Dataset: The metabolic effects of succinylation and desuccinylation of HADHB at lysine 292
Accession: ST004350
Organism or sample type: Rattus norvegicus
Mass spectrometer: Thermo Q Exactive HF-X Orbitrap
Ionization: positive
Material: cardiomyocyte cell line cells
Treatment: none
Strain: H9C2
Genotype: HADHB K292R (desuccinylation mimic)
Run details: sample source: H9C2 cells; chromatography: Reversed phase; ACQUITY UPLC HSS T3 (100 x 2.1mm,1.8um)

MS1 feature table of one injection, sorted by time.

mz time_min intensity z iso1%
286.5065 1.93 8.1e5 - -
274.0918 1.93 5.7e5 - -
89.0682 1.93 5.0e5 - -
478.7840 1.94 8.0e5 - -
130.1593 1.94 6.8e5 - -
168.0654 1.94 6.0e5 - -
90.0748 1.94 5.4e5 - -
396.0906 1.95 6.8e6 1 15
75.0576 1.95 7.4e5 - -
167.1426 1.95 4.7e5 - -
201.1597 1.96 3.5e6 - -
354.0779 1.96 1.2e6 - -
261.1449 1.96 9.3e5 - -
129.0661 1.96 9.2e5 - -
155.0702 1.96 8.7e5 - -
174.1486 1.96 8.6e5 - -
294.9775 1.96 6.1e5 - -
179.0700 1.96 5.8e5 - -
234.0798 1.98 1.1e6 - -
136.9403 1.98 7.9e5 - -
352.1226 1.98 6.2e5 - -
196.0969 1.99 6.1e6 - -
152.0706 1.99 6.5e5 - -
216.0064 1.99 6.2e5 - -
103.0505 1.99 5.8e5 - -
114.0737 1.99 5.3e5 - -
434.4728 2.00 1.6e6 - -
428.7471 2.00 1.1e6 - -
264.0817 2.00 9.9e5 - -
310.1136 2.00 9.6e5 - -
99.0141 2.00 8.5e5 - -
105.0339 2.00 6.9e5 - -
357.0974 2.00 6.7e5 - -
120.0257 2.00 6.3e5 - -
185.1010 2.00 5.6e5 - -
618.9362 2.00 4.3e5 - -
233.0781 2.01 1.3e6 - -
220.1429 2.01 1.3e6 - -
684.1982 2.01 7.4e5 - -
141.9835 2.01 6.8e5 - -
113.0713 2.01 6.4e5 - -
182.0319 2.01 5.5e5 - -
404.0256 2.01 4.6e5 - -
165.0909 2.01 4.6e5 - -
362.0585 2.01 4.1e5 - -
194.1177 2.03 3.7e6 - -
178.5488 2.03 2.0e6 - -
212.1497 2.03 1.8e6 - -
139.0502 2.03 4.7e5 - -
156.0655 2.03 4.7e5 - -
202.1072 2.04 7.3e6 1 10
184.0971 2.04 3.6e6 - -
339.0562 2.04 3.5e6 2 28
461.2110 2.04 2.3e6 - -
194.0379 2.04 2.1e6 - -
170.5624 2.04 1.5e6 - -
305.1821 2.04 1.5e6 3 74
223.6339 2.04 1.3e6 - -
258.0746 2.04 1.3e6 - -
230.6426 2.04 1.1e6 - -
208.1333 2.04 4.8e5 - -
232.1541 2.05 6.7e6 1 10
215.1756 2.05 1.1e6 - -
158.0354 2.05 1.0e6 - -
100.5105 2.05 7.2e5 - -
332.9333 2.05 6.1e5 - -
337.2006 2.05 5.8e5 - -
167.0559 2.05 5.7e5 - -
156.1019 2.05 5.5e5 - -
102.0384 2.05 5.3e5 - -
392.2093 2.06 1.4e6 - -
508.2810 2.06 8.3e5 - -
247.1289 2.08 1.0e6 - -
88.5096 2.08 6.5e5 - -
113.1077 2.08 5.7e5 - -
88.1127 2.08 5.6e5 - -
371.3157 2.08 5.0e5 - -
271.1367 2.09 9.7e5 - -
95.0444 2.09 8.5e5 - -
223.1072 2.09 5.9e5 - -
234.1337 2.09 5.6e5 - -
309.6635 2.10 8.7e5 - -
149.0304 2.10 5.9e5 - -
223.0963 2.10 5.5e5 - -
426.2497 2.11 9.2e5 - -
187.0952 2.11 7.0e5 - -
137.5297 2.11 5.0e5 - -
115.0700 2.11 4.4e5 - -
391.2316 2.13 2.8e6 2 39
252.9973 2.13 7.9e5 - -
592.9867 2.13 6.6e5 - -
183.1382 2.13 6.6e5 - -
214.0883 2.13 5.6e5 - -
146.0537 2.13 5.3e5 - -
125.0713 2.13 5.1e5 - -
197.4599 2.14 1.5e6 - -
426.0004 2.14 1.0e6 - -
274.0922 2.14 8.5e5 - -
222.0553 2.14 6.9e5 - -
97.5148 2.14 6.1e5 - -
